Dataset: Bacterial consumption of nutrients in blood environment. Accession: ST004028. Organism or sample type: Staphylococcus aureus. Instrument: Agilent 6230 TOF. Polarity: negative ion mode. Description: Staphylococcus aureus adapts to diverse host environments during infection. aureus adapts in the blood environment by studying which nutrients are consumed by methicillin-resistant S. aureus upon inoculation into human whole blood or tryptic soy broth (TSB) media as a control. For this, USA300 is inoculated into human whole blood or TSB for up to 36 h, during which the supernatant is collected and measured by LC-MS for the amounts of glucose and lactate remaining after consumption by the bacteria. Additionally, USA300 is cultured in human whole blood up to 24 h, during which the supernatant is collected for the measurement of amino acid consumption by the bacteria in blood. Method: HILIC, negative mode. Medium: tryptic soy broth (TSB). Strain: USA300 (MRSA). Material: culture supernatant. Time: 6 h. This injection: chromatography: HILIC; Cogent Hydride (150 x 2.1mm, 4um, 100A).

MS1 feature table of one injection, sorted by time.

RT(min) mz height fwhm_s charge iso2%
8.97 519.240 1.0e4 28 1 -
8.97 394.063 6.1e3 21 - -
8.99 608.340 8.3e3 18 1 -
8.99 208.082 5.9e3 57 - -
9.01 298.009 8.0e3 11 - -
9.02 224.076 3.4e4 49 - -
9.02 805.354 1.4e4 15 1 24
9.02 136.984 1.0e4 40 - -
9.02 234.103 8.5e3 37 - -
9.02 365.997 6.8e3 8 - -
9.02 284.131 6.7e3 13 - -
9.04 310.102 1.5e4 23 - -
9.04 282.036 1.4e4 10 - -
9.04 120.038 1.3e4 110 - -
9.04 765.304 6.8e3 9 1 -
9.04 448.164 5.7e3 12 - -
9.06 650.514 1.4e4 105 - -
9.06 378.092 7.4e3 22 - -
9.07 775.345 1.7e4 13 1 19
9.07 129.973 1.4e4 44 - -
9.07 791.339 1.4e4 14 1 -
9.07 243.114 1.3e4 22 - -
9.07 475.221 1.1e4 19 1 -
9.07 196.025 6.0e3 83 - -
9.09 86.987 7.2e3 57 - -
9.09 812.305 6.5e3 11 - -
9.11 389.039 1.6e4 141 - -
9.11 276.069 1.0e4 44 - -
9.11 278.090 1.0e4 19 - -
9.11 224.999 6.6e3 41 - -
9.11 86.990 5.9e3 9 - -
9.12 406.192 1.8e4 26 - -
9.12 355.196 1.2e4 14 1 -
9.12 796.331 1.1e4 12 1 26
9.12 135.028 8.3e3 64 - -
9.12 202.081 7.4e3 14 - -
9.12 323.134 6.5e3 16 - -
9.14 374.131 2.4e4 13 - -
9.14 573.314 1.4e4 46 - -
9.14 207.086 1.1e4 29 - -
9.14 589.309 7.8e3 71 1 -
9.16 963.551 1.4e4 25 1 21
9.16 587.136 5.9e3 17 - -
9.17 549.180 2.2e4 11 1 -
9.17 253.093 1.9e4 30 - -
9.17 571.162 9.0e3 12 - -
9.17 154.039 6.6e3 19 - -
9.17 391.175 6.0e3 14 - -
9.17 164.946 5.7e3 10 - -
9.19 152.046 6.5e3 11 - -
9.21 162.076 1.5e4 14 - -
9.21 248.033 9.0e3 7 - -
9.21 357.164 6.3e3 10 - -
9.21 202.011 5.8e3 10 - -
9.22 232.025 3.2e4 11 - -
9.22 300.013 2.9e4 10 1 -
9.22 532.251 2.1e4 10 1 -
9.22 200.016 1.5e4 10 - -
9.22 783.353 9.5e3 13 1 -
9.22 343.122 7.7e3 9 - -
9.22 337.128 7.4e3 12 - -
9.22 567.241 5.9e3 10 - -
9.22 627.240 5.7e3 14 - -
9.24 398.153 3.3e4 12 1 11
9.24 417.190 9.3e3 14 - -
9.24 278.031 7.7e3 14 - -
9.24 221.997 6.8e3 10 - -
9.26 89.024 3.1e4 98 - -
9.26 396.164 2.3e4 16 1 -
9.26 611.262 1.3e4 11 - -
9.26 474.182 1.3e4 25 - -
9.26 372.137 8.7e3 15 - -
9.26 601.238 6.9e3 11 1 49
9.27 435.198 3.4e4 10 1 -
9.27 290.119 1.2e4 42 - -
9.27 293.062 8.7e3 34 - -
9.27 462.187 8.5e3 9 - -
9.27 373.166 5.8e3 12 - -
9.29 573.297 1.6e4 20 - -
9.29 374.068 5.9e3 25 - -
9.31 544.211 2.6e4 8 1 -
9.31 248.038 7.5e3 36 - -
9.31 410.130 6.2e3 9 - -
9.32 388.146 4.7e4 10 1 -
9.32 288.122 3.0e4 42 - -
9.32 402.116 2.8e4 18 - -
9.32 744.333 1.0e4 10 1 -
9.32 529.261 9.7e3 13 - -
9.32 172.943 8.0e3 25 - -
9.32 90.134 7.6e3 17 - -
9.32 604.239 6.5e3 13 1 -
9.32 198.052 6.0e3 16 - -
9.34 371.150 1.0e4 6 - -
9.34 415.192 8.4e3 8 - -
9.34 251.092 6.5e3 19 - -
9.34 326.096 6.1e3 26 - -
9.36 385.134 2.5e4 9 1 -
9.36 453.121 1.5e4 10 - -
9.36 375.105 1.2e4 11 - -
9.36 351.097 7.0e3 7 - -
